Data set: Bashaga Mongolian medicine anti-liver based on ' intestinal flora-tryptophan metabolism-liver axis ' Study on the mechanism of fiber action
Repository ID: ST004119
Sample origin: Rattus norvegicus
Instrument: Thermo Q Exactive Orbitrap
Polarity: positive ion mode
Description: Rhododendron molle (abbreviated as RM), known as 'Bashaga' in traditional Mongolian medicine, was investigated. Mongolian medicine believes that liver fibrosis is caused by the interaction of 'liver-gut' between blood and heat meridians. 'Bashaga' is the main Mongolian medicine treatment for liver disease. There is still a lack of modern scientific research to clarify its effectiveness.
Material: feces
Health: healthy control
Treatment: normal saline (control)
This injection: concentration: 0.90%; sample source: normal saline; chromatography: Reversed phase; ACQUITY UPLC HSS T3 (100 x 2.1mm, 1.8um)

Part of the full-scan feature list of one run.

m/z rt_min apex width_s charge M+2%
240.956 1.39 1.1e6 8 - -
213.124 1.39 1.1e6 10 - -
158.081 1.39 1.0e6 21 - -
115.039 1.39 1.0e6 10 - -
273.082 1.39 9.5e5 10 - -
307.011 1.39 8.5e5 14 - -
144.959 1.39 8.4e5 19 - -
243.146 1.39 7.9e5 8 - -
177.087 1.39 7.8e5 15 - -
133.050 1.39 7.7e5 8 - -
192.087 1.39 7.5e5 15 - -
114.055 1.39 7.0e5 15 - -
154.967 1.39 7.0e5 19 - -
219.035 1.39 6.9e5 10 - -
402.162 1.39 6.6e5 19 - -
432.172 1.39 6.3e5 17 - -
133.060 1.39 6.0e5 6 - -
391.171 1.39 5.5e5 6 - -
462.182 1.39 5.0e5 8 - -
307.114 1.39 4.8e5 19 - -
278.124 1.39 4.7e5 21 - -
312.129 1.39 4.6e5 17 - -
258.098 1.39 4.5e5 12 - -
203.972 1.39 4.1e5 10 - -
256.129 1.39 4.0e5 25 - -
172.974 1.39 3.8e5 10 - -
276.017 1.39 3.6e5 23 - -
167.975 1.39 3.4e5 23 - -
290.124 1.39 3.0e5 21 - -
238.155 1.39 3.0e5 12 - -
228.087 1.39 2.9e5 12 - -
102.092 1.39 2.9e5 15 - -
210.124 1.39 2.6e5 15 - -
294.119 1.39 2.4e5 17 - -
274.052 1.42 2.2e6 8 - -
433.020 1.42 1.9e6 10 - -
266.124 1.42 1.9e6 15 - -
280.052 1.42 1.8e6 12 - -
266.066 1.42 1.7e6 8 - -
310.113 1.42 1.6e6 12 - -
